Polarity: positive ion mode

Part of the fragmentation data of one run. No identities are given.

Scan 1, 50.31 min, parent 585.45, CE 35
567.49;999, 493.41;597, 475.41;225, 511.41;212, 487.49;114, 529.37;106, 501.39;84, 473.42;78, 515.49;72, 333.30;70

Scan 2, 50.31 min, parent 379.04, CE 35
310.97;999, 309.97;328

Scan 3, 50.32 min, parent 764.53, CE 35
585.51;999, 567.38;134, 729.31;121, 335.43;91, 747.81;62, 461.38;54, 593.44;49, 610.31;49, 705.82;44, 253.12;43

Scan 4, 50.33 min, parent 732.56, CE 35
570.36;999, 552.68;103, 714.37;75, 715.00;58, 610.91;54

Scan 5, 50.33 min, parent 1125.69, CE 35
1067.65;999, 1066.70;825, 1107.70;255, 1106.72;195, 1065.93;78, 996.69;63, 995.61;54

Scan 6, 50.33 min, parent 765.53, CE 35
586.46;999, 719.55;527, 540.30;465, 585.29;456, 648.56;356, 484.73;324, 655.34;309, 692.10;287, 556.45;264, 707.47;261

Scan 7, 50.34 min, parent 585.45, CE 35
567.45;999, 493.41;695, 475.55;232, 511.49;225, 529.46;109, 395.42;97, 487.46;91, 474.95;74, 501.49;74, 447.48;73

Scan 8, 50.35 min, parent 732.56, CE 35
570.34;999, 552.61;141

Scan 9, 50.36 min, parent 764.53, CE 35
585.54;999, 729.40;139, 401.30;114, 539.30;98, 462.75;80, 495.08;71, 567.42;67, 747.14;63, 335.35;58, 433.53;56

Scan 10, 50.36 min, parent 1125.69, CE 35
1066.57;999, 1067.63;935, 1107.65;259, 1106.62;201, 995.68;70, 996.67;58

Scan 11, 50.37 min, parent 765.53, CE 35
586.59;999, 655.38;724, 652.38;417, 540.62;373, 636.54;325, 444.96;294, 681.16;267, 585.80;242, 447.36;236, 626.39;219

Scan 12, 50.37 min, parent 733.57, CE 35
571.30;999, 715.78;133, 553.78;54

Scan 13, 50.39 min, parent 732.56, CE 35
570.44;999, 552.41;94

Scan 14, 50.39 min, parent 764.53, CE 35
585.42;999, 567.36;207, 666.63;141, 650.97;120, 475.51;86, 729.38;72, 422.16;65, 734.49;64, 723.46;59, 747.35;58

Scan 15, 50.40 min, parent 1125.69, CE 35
1066.70;999, 1067.67;507, 1106.64;240, 1107.65;152, 1066.00;124, 995.67;76

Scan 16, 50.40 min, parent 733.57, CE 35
571.50;999, 570.57;318, 553.15;106, 715.67;88, 481.50;54, 621.62;51, 524.50;47

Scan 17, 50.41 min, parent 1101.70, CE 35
665.34;999, 647.37;290, 1083.59;270, 485.34;167, 1043.40;167, 607.34;90, 891.44;79, 486.35;79, 339.19;78, 892.49;59

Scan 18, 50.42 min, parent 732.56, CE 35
570.36;999, 552.51;85

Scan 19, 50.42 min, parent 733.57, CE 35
571.44;999, 570.68;224, 553.47;66, 672.89;55, 715.81;54, 525.31;43

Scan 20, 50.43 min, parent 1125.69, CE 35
1066.62;999, 1067.65;780, 1106.68;217, 1107.69;195, 995.67;56, 996.72;41

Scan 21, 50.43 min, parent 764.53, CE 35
585.41;999, 335.48;214, 567.38;201, 523.20;140, 746.69;112, 570.84;106, 667.92;97, 723.52;77, 700.93;68, 729.42;65

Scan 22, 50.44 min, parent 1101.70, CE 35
665.23;999, 647.42;373, 1083.52;336, 1043.44;192, 485.29;182, 486.27;100, 891.38;98, 607.28;95, 892.42;88, 970.37;84

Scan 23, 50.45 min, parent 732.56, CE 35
570.36;999, 552.41;110

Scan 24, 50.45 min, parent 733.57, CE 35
571.33;999, 570.39;266, 715.81;202, 553.17;199, 377.17;76, 691.74;62, 605.79;48, 603.53;48, 706.71;46, 634.56;46

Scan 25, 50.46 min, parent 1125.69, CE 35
1066.70;999, 1067.66;616, 1106.65;249, 1107.68;159, 1065.97;125, 995.64;70, 996.67;45

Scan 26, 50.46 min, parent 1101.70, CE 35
665.24;999, 1083.51;269, 647.35;259, 485.30;184, 1043.34;161, 607.36;102, 970.55;95, 988.53;83, 486.33;79, 891.39;74

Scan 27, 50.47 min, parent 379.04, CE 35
311.00;999, 309.96;297

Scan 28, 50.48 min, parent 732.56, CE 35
570.36;999, 552.42;99

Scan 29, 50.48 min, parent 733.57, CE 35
571.43;999, 570.53;354, 553.81;90, 612.20;58, 548.76;42

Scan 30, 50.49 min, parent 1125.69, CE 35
1067.65;999, 1066.67;559, 1107.67;255, 1106.63;145, 1065.95;92, 996.76;53, 995.63;48

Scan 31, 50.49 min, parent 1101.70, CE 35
665.23;999, 1083.57;350, 647.38;315, 485.31;248, 1043.49;190, 486.34;91, 970.41;81, 607.21;76, 891.46;72, 339.19;71

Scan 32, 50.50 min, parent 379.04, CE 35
310.97;999, 309.98;313

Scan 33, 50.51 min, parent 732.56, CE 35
570.38;999, 552.43;97

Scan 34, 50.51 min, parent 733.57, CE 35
571.47;999, 570.29;281, 553.51;168, 715.71;65

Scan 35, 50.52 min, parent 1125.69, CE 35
1067.65;999, 1066.61;838, 1107.69;250, 1106.57;173, 995.66;67, 996.65;63, 1097.68;43

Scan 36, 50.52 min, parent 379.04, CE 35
310.96;999, 310.01;343

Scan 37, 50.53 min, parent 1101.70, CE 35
665.39;999, 1083.66;535, 647.29;408, 485.30;310, 1043.41;157, 891.34;117, 664.78;105, 486.30;97, 1073.54;96, 607.33;78

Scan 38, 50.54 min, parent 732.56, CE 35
570.43;999, 552.45;86

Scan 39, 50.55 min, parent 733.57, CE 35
571.40;999, 570.49;254, 553.46;92

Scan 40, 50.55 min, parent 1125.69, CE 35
1067.65;999, 1066.59;756, 1107.74;249, 1106.64;170, 996.62;63, 995.59;54

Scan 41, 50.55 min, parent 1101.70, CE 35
665.34;999, 1083.73;212, 647.37;205, 485.32;167, 1043.40;148, 607.41;87, 486.20;73, 892.37;71, 891.33;63, 988.50;59

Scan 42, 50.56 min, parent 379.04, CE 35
310.96;999, 310.01;313

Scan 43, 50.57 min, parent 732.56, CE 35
570.37;999, 552.54;81

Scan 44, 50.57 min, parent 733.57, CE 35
571.41;999, 570.40;206, 553.06;57, 715.49;55, 553.67;51

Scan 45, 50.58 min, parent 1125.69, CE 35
1067.62;999, 1066.58;700, 1107.69;259, 1106.64;165, 996.63;61, 995.70;53, 1039.67;42

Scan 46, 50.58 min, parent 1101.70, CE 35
665.20;999, 1083.64;376, 647.34;279, 485.29;246, 1043.48;133, 970.43;112, 486.34;105, 607.27;88, 891.29;79, 892.40;72

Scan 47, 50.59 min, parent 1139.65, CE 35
1081.67;999, 1121.61;428, 1081.03;91, 1010.60;41

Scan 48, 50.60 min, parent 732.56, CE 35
570.48;999, 552.54;98

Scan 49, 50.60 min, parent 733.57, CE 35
571.37;999, 570.48;278, 553.42;66

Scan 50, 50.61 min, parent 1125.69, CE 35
1066.70;999, 1067.65;769, 1106.68;238, 1107.69;199, 1065.94;131, 995.62;68, 1096.63;41, 996.64;41

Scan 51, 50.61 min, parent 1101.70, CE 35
665.28;999, 1083.67;376, 647.27;360, 1043.47;206, 485.23;179, 486.25;109, 891.40;94, 970.51;86, 988.54;72, 607.18;69

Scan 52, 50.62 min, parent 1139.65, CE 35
1081.56;999, 1121.65;394, 1010.50;43

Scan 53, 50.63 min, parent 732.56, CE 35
570.37;999, 552.53;80

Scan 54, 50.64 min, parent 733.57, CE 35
571.44;999, 570.49;358, 553.47;116, 715.61;51

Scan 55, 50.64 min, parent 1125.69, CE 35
1067.71;999, 1066.79;893, 1107.69;258, 1106.64;211, 1066.09;167, 995.67;65, 996.66;55, 1038.83;42

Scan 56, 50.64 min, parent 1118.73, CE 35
985.67;999, 962.72;665, 833.37;546, 776.97;513, 877.36;482, 752.50;480, 1008.63;343, 961.76;319, 1091.72;311, 828.69;308

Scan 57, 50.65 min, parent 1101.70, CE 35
665.25;999, 647.25;354, 1083.58;320, 485.27;275, 1043.40;186, 607.40;98, 891.29;86, 970.59;80, 486.32;73, 892.44;70

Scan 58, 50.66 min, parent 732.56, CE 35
570.34;999, 552.44;75

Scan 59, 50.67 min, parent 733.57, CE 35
571.42;999, 570.41;562, 553.52;114, 552.54;62, 715.60;48

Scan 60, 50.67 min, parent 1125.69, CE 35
1066.87;999, 1067.72;715, 1106.64;235, 1107.70;232, 1066.16;230, 995.62;85, 996.58;59

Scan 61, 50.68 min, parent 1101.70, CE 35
665.29;999, 647.34;287, 1083.57;262, 485.20;187, 1043.37;148, 891.47;88, 486.28;87, 607.36;80, 970.53;62, 988.57;46

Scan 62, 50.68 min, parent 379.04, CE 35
310.98;999, 309.98;308

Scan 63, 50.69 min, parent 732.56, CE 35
570.48;999, 552.51;96

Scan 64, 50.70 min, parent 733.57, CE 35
571.47;999, 570.41;415, 553.54;162

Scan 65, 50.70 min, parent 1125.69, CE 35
1066.61;999, 1067.66;986, 1107.70;265, 1106.63;224, 996.70;65, 995.71;50, 1097.71;47

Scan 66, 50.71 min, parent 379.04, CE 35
310.96;999, 309.99;346

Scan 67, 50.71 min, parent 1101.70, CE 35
665.33;999, 1083.58;436, 647.29;374, 485.43;253, 1043.55;175, 891.37;96, 607.33;77, 504.39;73, 486.23;72, 339.35;59

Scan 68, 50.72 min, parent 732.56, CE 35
570.46;999, 552.54;89

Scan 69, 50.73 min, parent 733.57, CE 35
571.50;999, 570.40;305, 553.38;110, 715.59;46

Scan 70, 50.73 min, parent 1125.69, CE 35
1066.64;999, 1067.64;801, 1107.71;214, 1106.64;192, 995.74;68, 996.71;65

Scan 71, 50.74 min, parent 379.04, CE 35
310.97;999, 310.07;423

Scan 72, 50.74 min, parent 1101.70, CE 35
665.28;999, 647.22;389, 1083.63;389, 485.29;317, 891.55;150, 1043.59;129, 607.39;77, 486.25;76, 496.39;65, 892.44;61

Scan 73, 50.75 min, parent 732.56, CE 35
570.33;999, 552.51;104

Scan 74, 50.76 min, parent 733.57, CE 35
571.42;999, 570.54;233, 553.42;65

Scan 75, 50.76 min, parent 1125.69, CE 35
1066.84;999, 1067.73;539, 1106.66;230, 1066.16;186, 1107.72;182, 995.62;60, 1096.71;44, 996.59;42

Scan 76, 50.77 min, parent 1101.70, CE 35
665.21;999, 1083.73;391, 647.29;371, 1043.43;230, 485.28;227, 607.38;103, 486.19;90, 970.41;86, 504.29;71, 891.39;55

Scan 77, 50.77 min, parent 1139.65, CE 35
1081.59;999, 1121.63;383, 1080.91;79, 1010.53;40

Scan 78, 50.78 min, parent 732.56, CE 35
570.35;999, 552.38;99

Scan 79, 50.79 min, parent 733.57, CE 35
571.35;999, 570.32;138, 715.57;50

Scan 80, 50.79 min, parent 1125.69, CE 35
1066.58;999, 1067.62;918, 1107.74;231, 1106.59;222, 995.58;66, 996.69;56

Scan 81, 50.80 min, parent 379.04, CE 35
310.98;999, 310.00;297

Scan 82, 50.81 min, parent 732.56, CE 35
570.37;999, 552.47;88

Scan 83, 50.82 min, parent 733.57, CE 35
571.40;999, 553.57;238, 570.69;196

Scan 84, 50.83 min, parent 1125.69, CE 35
1067.65;999, 1066.75;734, 1107.72;283, 1106.65;165, 1066.02;117, 996.75;72, 995.64;70

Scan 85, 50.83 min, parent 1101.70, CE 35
665.30;999, 647.21;371, 1083.52;356, 485.29;205, 1043.57;174, 607.24;111, 891.41;103, 970.39;80, 339.20;71, 486.30;69

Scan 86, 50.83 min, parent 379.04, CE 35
310.98;999, 309.98;342

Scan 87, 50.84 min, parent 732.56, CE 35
570.36;999, 552.43;88

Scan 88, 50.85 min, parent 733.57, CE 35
571.47;999, 570.48;247, 553.43;71, 552.41;47, 715.27;44, 577.46;43, 706.25;41

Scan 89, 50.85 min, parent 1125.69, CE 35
1066.58;999, 1067.65;632, 1106.66;217, 1107.67;160, 995.64;71, 996.68;42

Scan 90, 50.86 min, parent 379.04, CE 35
311.04;999, 310.14;397

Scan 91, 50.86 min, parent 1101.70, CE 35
665.31;999, 647.23;323, 1083.65;280, 485.30;214, 1043.51;149, 486.35;82, 607.31;66, 891.41;65, 504.32;63, 970.46;57

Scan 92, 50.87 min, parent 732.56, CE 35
570.39;999, 552.57;87

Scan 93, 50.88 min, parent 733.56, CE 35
571.43;999, 570.65;232, 552.47;136, 673.48;112, 521.19;108, 425.57;86, 715.50;61, 553.41;47, 489.08;47, 490.28;46

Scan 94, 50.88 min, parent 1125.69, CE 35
1066.88;999, 1067.73;999, 1107.72;306, 1106.68;222, 1066.15;206, 995.64;84, 996.74;71, 1039.63;47

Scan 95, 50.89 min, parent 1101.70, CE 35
665.27;999, 1083.69;382, 485.31;377, 647.22;351, 1043.38;145, 891.36;111, 607.33;105, 970.56;102, 486.29;77, 1073.57;74

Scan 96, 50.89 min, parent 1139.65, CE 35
1081.62;999, 1121.62;400

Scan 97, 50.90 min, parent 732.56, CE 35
570.45;999, 552.37;83

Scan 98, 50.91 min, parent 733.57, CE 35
571.36;999, 570.33;155, 659.06;100, 558.36;98, 534.67;92, 715.55;75, 687.00;60, 621.05;56, 295.23;53, 386.04;48

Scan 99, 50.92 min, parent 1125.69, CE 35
1066.68;999, 1067.66;630, 1106.64;239, 1107.67;162, 1065.90;95, 995.67;75, 996.75;50

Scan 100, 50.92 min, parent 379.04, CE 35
310.95;999, 309.90;293
